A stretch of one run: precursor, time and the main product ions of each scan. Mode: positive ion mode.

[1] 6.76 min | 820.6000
87.044:23 116.073:21 133.085:20 169.193:20 370.159:21 371.238:23 413.189:25 435.048:20 737.504:30 820.599:100

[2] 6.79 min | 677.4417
173.132:15 213.166:18 256.246:15 293.212:15 408.192:17 418.254:17 449.104:16 563.297:18 647.393:15 677.444:100

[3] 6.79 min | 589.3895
237.074:14 256.227:15 307.185:15 361.781:23 366.264:14 384.679:15 405.193:15 460.231:19 484.148:17 589.393:100

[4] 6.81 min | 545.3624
136.051:15 171.051:13 203.069:14 212.087:14 219.181:17 255.026:14 256.230:13 298.821:15 529.376:19 545.364:100

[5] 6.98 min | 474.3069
118.082:69 134.072:85 181.095:65 233.935:67 250.142:74 302.880:63 345.730:71 377.326:100 396.355:70 421.277:68

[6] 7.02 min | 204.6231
131.003:57 149.009:48 149.096:51 163.002:54 168.094:61 181.976:48 186.110:49 193.116:100 198.072:57 202.121:50

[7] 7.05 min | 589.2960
89.059:16 221.223:14 243.154:16 367.208:14 469.341:33 509.403:25 510.366:22 587.340:19 587.472:14 589.298:100

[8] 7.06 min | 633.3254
197.136:9 285.035:11 298.924:14 336.081:9 357.209:10 513.373:18 529.856:9 553.368:9 631.426:18 633.324:100

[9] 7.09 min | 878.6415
117.091:51 161.122:50 167.145:50 177.118:50 179.994:43 257.176:54 280.912:54 416.865:50 811.621:43 878.631:100

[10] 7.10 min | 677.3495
115.072:5 133.083:7 166.095:5 557.399:12 558.391:8 559.523:5 597.448:5 667.331:5 675.425:9 677.351:100

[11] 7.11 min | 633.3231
285.173:12 351.278:11 365.902:13 391.295:12 405.950:12 513.377:28 514.370:17 589.975:11 631.416:14 633.322:100

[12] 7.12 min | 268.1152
95.086:45 98.979:45 136.119:52 151.142:43 168.097:45 186.110:44 212.146:46 225.220:41 245.092:42 268.115:100

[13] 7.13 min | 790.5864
113.139:27 133.084:27 168.162:16 177.107:14 186.010:19 249.149:15 662.180:16 754.280:14 773.556:35 790.587:100

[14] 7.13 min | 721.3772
133.084:9 201.145:8 225.883:8 267.941:9 307.268:8 394.256:8 601.427:34 616.486:8 620.433:9 721.373:100

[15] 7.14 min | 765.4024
267.157:13 285.126:14 291.329:13 440.138:13 585.060:14 645.451:18 664.146:13 664.464:19 729.724:13 765.400:100

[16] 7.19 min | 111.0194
97.026:100

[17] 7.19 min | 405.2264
135.052:25 186.118:26 219.211:29 257.103:23 266.170:32 268.162:26 323.990:24 325.268:100 326.276:35 326.334:21

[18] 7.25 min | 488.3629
104.068:7 107.083:4 195.120:7 217.199:4 294.152:4 367.273:4 428.315:5 459.212:4 485.829:5 488.362:100

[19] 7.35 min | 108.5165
81.961:99 88.002:61 97.011:69 98.012:100

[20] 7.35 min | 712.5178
95.089:14 129.125:14 137.132:14 175.147:14 219.176:18 238.226:15 281.245:91 282.250:26 283.222:13 712.517:100

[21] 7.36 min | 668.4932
99.074:14 117.097:20 133.088:16 213.184:14 214.184:22 281.243:100 282.252:30 651.455:29 652.470:19 668.496:49

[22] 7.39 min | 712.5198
133.086:14 177.111:23 218.074:13 220.219:15 281.247:100 282.246:20 347.974:14 695.487:29 696.499:15 712.520:58

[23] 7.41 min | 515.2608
142.166:12 171.085:10 183.101:14 239.160:11 242.857:10 254.094:10 325.265:10 402.226:10 513.259:10 515.260:100

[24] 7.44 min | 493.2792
143.111:10 196.943:8 281.241:10 311.170:9 351.249:8 413.321:100 413.414:9 414.324:34 431.081:11 445.174:10

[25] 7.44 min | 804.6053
111.115:15 117.094:14 133.084:22 177.110:24 479.248:15 559.295:16 566.429:14 787.562:24 788.565:15 804.602:100

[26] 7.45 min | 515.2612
90.062:5 125.131:5 217.117:4 241.248:4 293.198:5 309.282:5 395.324:5 435.371:9 513.353:10 515.261:100

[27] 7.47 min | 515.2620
95.053:26 111.119:24 239.150:43 285.291:23 427.193:27 435.366:100 436.371:29 513.349:25 513.385:22 515.264:82

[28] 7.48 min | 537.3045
107.089:9 237.215:8 281.247:10 313.200:8 354.139:9 385.323:9 393.297:9 457.348:100 458.352:34 523.420:10

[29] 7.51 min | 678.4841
115.077:8 170.968:6 277.799:6 309.279:9 326.216:6 360.251:6 675.531:5 676.266:9 676.546:6 678.485:100

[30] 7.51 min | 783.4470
221.140:20 314.284:17 328.165:16 351.122:14 717.042:16 779.393:19 779.414:15 780.422:19 781.493:16 783.447:100

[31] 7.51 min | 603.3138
89.063:7 261.174:8 376.269:10 479.327:10 483.370:12 523.362:13 523.425:8 524.430:7 547.379:10 603.315:100

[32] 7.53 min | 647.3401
163.094:4 164.116:4 307.260:11 440.341:4 514.043:6 527.389:37 528.389:8 559.286:5 568.570:4 647.341:100

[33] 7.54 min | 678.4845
101.092:12 103.079:14 321.237:15 427.304:15 456.112:15 500.383:12 589.619:15 598.393:12 640.663:12 678.483:100

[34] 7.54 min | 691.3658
228.097:5 239.085:9 243.123:5 379.279:6 571.411:16 572.410:6 595.421:5 687.495:6 689.451:6 691.369:100

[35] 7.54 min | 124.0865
119.945:17 124.086:100

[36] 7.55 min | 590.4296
89.061:4 166.188:4 218.197:4 223.149:4 254.138:5 263.078:5 506.973:5 560.155:6 587.474:5 590.432:100

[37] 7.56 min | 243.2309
87.041:20 89.058:21 93.071:26 102.972:26 106.067:20 117.088:20 142.152:20 155.105:19 225.218:20 243.228:100

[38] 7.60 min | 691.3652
195.148:8 243.055:8 307.263:13 332.859:6 337.171:7 354.187:8 380.278:7 571.418:18 572.424:10 691.366:100

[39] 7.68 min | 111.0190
83.936:43 88.021:65 97.005:49 109.019:100

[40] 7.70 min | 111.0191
88.004:72 89.001:76 97.010:79 97.025:63 100.014:63 101.010:100 107.009:77

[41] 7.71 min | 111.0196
88.004:80 88.023:89 92.946:79 97.011:100 97.030:66 99.952:31 106.016:86

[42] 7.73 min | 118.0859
102.054:20 118.085:100

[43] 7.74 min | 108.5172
86.504:48 90.502:17 98.013:100 99.509:55 107.013:56 108.519:40

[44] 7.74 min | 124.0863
95.014:7 124.086:100

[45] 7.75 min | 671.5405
133.086:26 171.064:19 243.154:20 246.907:18 283.264:39 407.261:23 436.796:17 518.089:18 669.526:18 671.539:100

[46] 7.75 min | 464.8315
283.172:76 294.319:72 298.169:70 307.673:83 345.243:78 379.236:72 383.315:73 417.003:69 449.389:100 456.322:75

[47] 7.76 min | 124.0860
105.958:4 124.086:100

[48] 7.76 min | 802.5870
194.075:33 227.200:31 283.260:100 470.299:39 659.293:33 695.062:30 747.607:32 756.160:34 785.558:34 802.594:87

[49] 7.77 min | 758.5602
133.085:21 271.215:11 283.261:100 284.264:15 328.197:8 748.526:8 755.549:8 756.531:10 757.032:11 758.561:42

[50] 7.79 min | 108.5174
82.753:47 97.007:44 98.013:100 100.507:38

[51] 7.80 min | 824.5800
118.095:83 268.114:77 337.182:75 345.985:68 373.271:100 508.245:73 577.751:66 656.300:83 761.922:86 822.457:65

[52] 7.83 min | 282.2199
83.084:10 95.080:11 97.064:11 115.070:10 135.116:11 161.124:8 210.133:17 211.140:10 267.141:14 282.221:100

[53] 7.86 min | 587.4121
110.076:6 161.119:5 225.104:5 227.119:5 331.224:6 396.168:5 442.296:5 569.529:8 584.448:5 587.411:100

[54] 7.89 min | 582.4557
97.103:15 211.246:17 283.261:100 284.317:14 299.294:13 302.206:16 472.910:14 565.433:22 580.443:21 582.454:25

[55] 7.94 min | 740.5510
117.088:14 173.157:20 233.172:13 309.278:100 310.280:29 335.296:14 353.295:19 529.278:15 723.533:17 740.556:89

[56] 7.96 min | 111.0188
98.961:83 100.014:86 107.965:52 109.017:100

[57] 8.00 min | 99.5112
88.004:100 99.511:33

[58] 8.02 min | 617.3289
223.205:5 227.200:5 239.085:5 325.279:5 497.378:13 498.375:5 537.379:5 614.430:11 614.467:7 617.328:100

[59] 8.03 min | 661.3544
147.113:8 315.265:9 471.360:8 541.405:12 622.448:8 658.459:15 658.504:10 658.880:9 659.495:9 661.357:100

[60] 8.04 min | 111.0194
88.943:90 97.007:39 106.014:100 109.017:90

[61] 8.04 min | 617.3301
165.095:6 175.134:9 204.162:6 407.077:7 497.387:7 524.908:5 570.183:5 598.553:6 615.422:6 617.326:100

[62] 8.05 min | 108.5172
97.513:100 99.513:85 108.517:95

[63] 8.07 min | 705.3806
101.124:8 126.103:11 287.828:7 344.250:7 376.782:7 382.250:7 412.247:8 505.086:7 585.433:15 705.379:100

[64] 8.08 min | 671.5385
80.947:12 117.099:11 318.201:11 331.213:13 417.222:11 492.446:10 559.421:10 603.671:13 617.340:10 671.538:100

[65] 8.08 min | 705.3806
399.226:5 407.056:5 457.284:6 486.320:5 585.432:19 601.435:7 604.445:6 703.521:5 703.573:5 705.380:100

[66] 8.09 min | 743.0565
115.110:100 173.152:37 174.153:33 214.154:50 231.195:30 243.174:43 301.214:43 647.469:94 648.478:47 740.550:34

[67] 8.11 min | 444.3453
94.075:9 95.082:9 121.101:8 132.065:8 151.938:8 164.154:9 196.135:20 296.010:9 441.315:8 444.345:100

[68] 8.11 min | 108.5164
98.018:100

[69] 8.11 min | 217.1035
87.063:43 102.061:25 125.093:30 158.078:33 175.094:29 199.179:14 217.106:100

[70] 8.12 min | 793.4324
89.059:8 133.081:8 217.103:8 245.837:8 351.208:9 675.483:10 713.554:9 789.619:10 791.411:9 793.434:100

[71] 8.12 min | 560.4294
85.097:73 146.910:73 343.221:72 444.306:72 508.865:72 511.322:82 511.854:99 557.402:100 558.397:76 560.430:92

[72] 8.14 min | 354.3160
99.060:53 129.960:49 254.098:67 298.148:48 322.750:55 325.140:48 331.304:79 332.300:75 338.242:56 354.313:100

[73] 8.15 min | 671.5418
117.090:14 216.128:14 284.076:14 336.755:14 340.102:16 443.313:14 498.224:14 668.595:26 669.835:13 671.543:100

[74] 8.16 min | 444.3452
82.988:23 112.954:20 113.130:21 212.990:22 254.103:21 322.071:20 379.422:21 383.141:23 390.228:21 444.344:100

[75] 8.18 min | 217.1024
76.108:45 90.979:54 108.091:44 137.169:34 142.980:39 149.094:38 153.936:41 157.938:50 199.982:34 217.102:100

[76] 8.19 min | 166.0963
84.080:48 91.889:37 108.054:32 124.085:75 125.084:45 147.040:44 149.091:40 166.095:100

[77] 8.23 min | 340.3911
119.979:13 209.870:11 212.088:11 230.007:11 234.095:9 273.268:13 297.880:10 301.145:11 332.823:9 340.392:100

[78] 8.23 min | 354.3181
96.017:59 98.100:58 101.042:57 124.086:54 127.087:49 190.003:49 291.281:70 313.294:51 330.369:50 354.319:100

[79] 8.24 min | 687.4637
89.061:24 227.047:23 399.841:23 457.242:27 557.780:24 650.436:30 656.458:22 663.132:23 676.948:27 687.462:100

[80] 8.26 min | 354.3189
95.014:36 96.925:37 104.070:40 161.094:38 168.112:45 265.250:41 320.268:52 324.727:39 331.303:87 354.317:100

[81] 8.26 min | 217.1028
77.998:29 87.046:25 133.936:33 134.055:22 149.101:32 158.078:32 159.084:33 169.950:23 194.965:35 217.104:100

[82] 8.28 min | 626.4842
89.061:20 157.117:24 247.094:22 271.261:27 311.296:23 364.793:21 551.288:23 552.292:24 617.417:22 626.484:100

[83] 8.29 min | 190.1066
80.947:21 87.046:45 99.042:19 109.073:21 116.071:23 130.086:21 149.969:19 171.946:22 172.087:19 190.105:100

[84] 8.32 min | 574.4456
126.076:25 184.122:29 210.147:33 222.147:27 232.041:35 297.064:30 323.293:46 336.281:29 486.105:25 574.449:100

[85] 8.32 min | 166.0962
107.054:18 124.086:100 126.071:47 166.095:58

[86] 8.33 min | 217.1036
87.045:44 90.977:31 144.102:36 158.078:35 159.084:25 159.102:26 175.084:34 176.122:36 177.920:27 217.103:100

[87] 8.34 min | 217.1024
82.948:56 90.979:53 135.926:48 149.067:39 156.988:43 158.083:37 171.947:42 174.120:64 194.962:51 217.102:100

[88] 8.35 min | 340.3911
99.117:20 124.035:29 175.155:19 186.078:17 190.020:23 191.183:19 275.267:17 282.100:18 329.336:21 340.393:100

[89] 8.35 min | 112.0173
90.001:97 95.063:100 99.004:79 100.014:29 101.014:27 101.066:44 107.013:14 110.016:92

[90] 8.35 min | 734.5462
108.085:62 117.091:96 175.134:80 231.198:66 291.211:57 320.326:100 425.338:61 668.462:63 732.019:59 734.536:100

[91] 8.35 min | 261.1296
186.110:35 211.920:42 219.974:31 227.131:53 243.198:36 261.129:100

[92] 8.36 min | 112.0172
88.004:14 97.009:100 100.011:55 106.014:45 107.013:58 109.014:61

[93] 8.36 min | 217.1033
80.944:11 133.929:13 177.118:11 201.089:11 201.134:9 217.105:100

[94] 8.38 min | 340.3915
163.922:9 165.036:10 198.983:17 223.057:8 267.158:20 298.165:18 321.123:14 338.271:16 340.392:100

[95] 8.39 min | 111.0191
90.118:32 97.010:27 98.009:47 100.013:39 101.009:31 102.954:27 106.013:91 107.013:29 108.969:37 109.017:100

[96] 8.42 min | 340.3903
90.977:17 104.944:19 156.110:14 205.194:17 213.007:17 237.147:18 242.841:14 301.794:15 306.179:17 340.392:100

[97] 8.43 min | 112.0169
89.001:57 97.011:49 97.085:41 98.004:50 100.011:100 106.014:69 109.021:60 109.083:82 110.016:57 112.018:61

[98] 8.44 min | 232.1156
87.020:30 87.044:53 130.084:37 149.952:42 172.097:100 174.101:26 188.074:23 191.082:25 204.119:38 213.097:36

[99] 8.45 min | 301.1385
115.079:28 133.084:38 162.900:25 181.148:31 185.891:36 201.977:27 226.081:29 235.903:35 285.275:100 301.142:29

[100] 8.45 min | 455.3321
109.098:23 182.043:22 199.123:24 212.079:19 234.077:19 260.891:19 320.144:23 388.839:21 392.867:20 455.330:100

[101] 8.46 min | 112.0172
88.997:67 98.008:68 100.014:69 101.011:100 106.016:61 107.015:82 109.019:69 109.042:88 110.016:81 110.130:40

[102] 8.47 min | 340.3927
83.082:28 214.143:25 225.108:23 234.059:27 272.067:23 296.222:25 301.136:37 338.205:18 338.238:27 340.391:100

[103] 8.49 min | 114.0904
112.910:19 113.068:14 114.005:28 114.066:18 114.089:100

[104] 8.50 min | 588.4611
166.131:29 299.193:26 304.883:23 326.274:25 419.333:24 449.315:32 533.855:24 564.822:23 585.471:29 588.455:100

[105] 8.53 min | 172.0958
101.068:23 125.055:19 134.038:41 157.833:32 162.031:15 172.092:100

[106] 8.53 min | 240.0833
80.951:50 87.043:30 123.118:75 142.156:36 158.084:66 172.093:81 199.103:42 240.084:100

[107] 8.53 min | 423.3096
135.114:38 179.001:39 189.007:40 189.163:43 195.081:41 213.039:40 337.109:44 359.208:51 395.226:58 423.315:100

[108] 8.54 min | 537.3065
264.260:14 294.084:17 341.882:15 371.176:21 382.327:14 458.305:16 520.503:16 535.387:14 535.458:15 537.310:100

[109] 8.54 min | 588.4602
133.090:42 254.102:57 264.874:35 313.734:38 362.117:33 371.303:36 492.560:34 524.356:39 579.916:33 588.462:100

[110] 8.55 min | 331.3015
125.131:59 135.086:65 179.078:76 205.196:84 262.154:72 290.888:62 313.294:62 329.207:61 329.238:66 331.297:100

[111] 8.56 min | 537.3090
170.960:28 195.106:29 283.172:26 316.211:30 346.051:26 377.214:27 426.872:27 514.281:31 535.333:26 537.302:100

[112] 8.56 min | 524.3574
83.051:46 173.153:77 185.140:83 186.129:49 255.155:43 301.725:43 381.331:67 441.354:62 522.589:59 524.357:100

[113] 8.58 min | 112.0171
83.061:55 94.040:51 97.010:100 98.005:60 100.012:66 109.015:55 110.013:65

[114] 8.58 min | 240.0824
87.042:38 88.041:19 89.059:19 126.018:20 172.097:84 183.136:16 225.107:14 238.213:13 240.083:100

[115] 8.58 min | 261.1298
161.018:16 162.138:18 163.086:16 184.106:15 187.120:28 203.083:20 217.129:15 225.185:23 243.117:16 261.130:100

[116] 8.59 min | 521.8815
101.068:50 173.150:100 185.146:44 330.236:87 365.249:45 377.222:47 381.326:82 441.352:43 516.967:48 517.663:46

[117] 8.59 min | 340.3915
123.118:14 166.111:11 217.079:15 234.174:12 267.121:13 273.212:14 281.045:14 298.000:10 338.338:13 340.393:100

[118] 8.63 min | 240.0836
87.043:41 90.978:30 100.115:26 111.113:31 153.065:24 158.103:26 159.079:28 172.095:50 173.098:27 240.083:100

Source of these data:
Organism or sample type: Homo sapiens
Instrument: maXis
Sample: method: C18 positive ESI, maXis Q-TOF; treatment: personal products before study; clinical group: healthy; time: week 0; material: skin swab, Face
Dataset: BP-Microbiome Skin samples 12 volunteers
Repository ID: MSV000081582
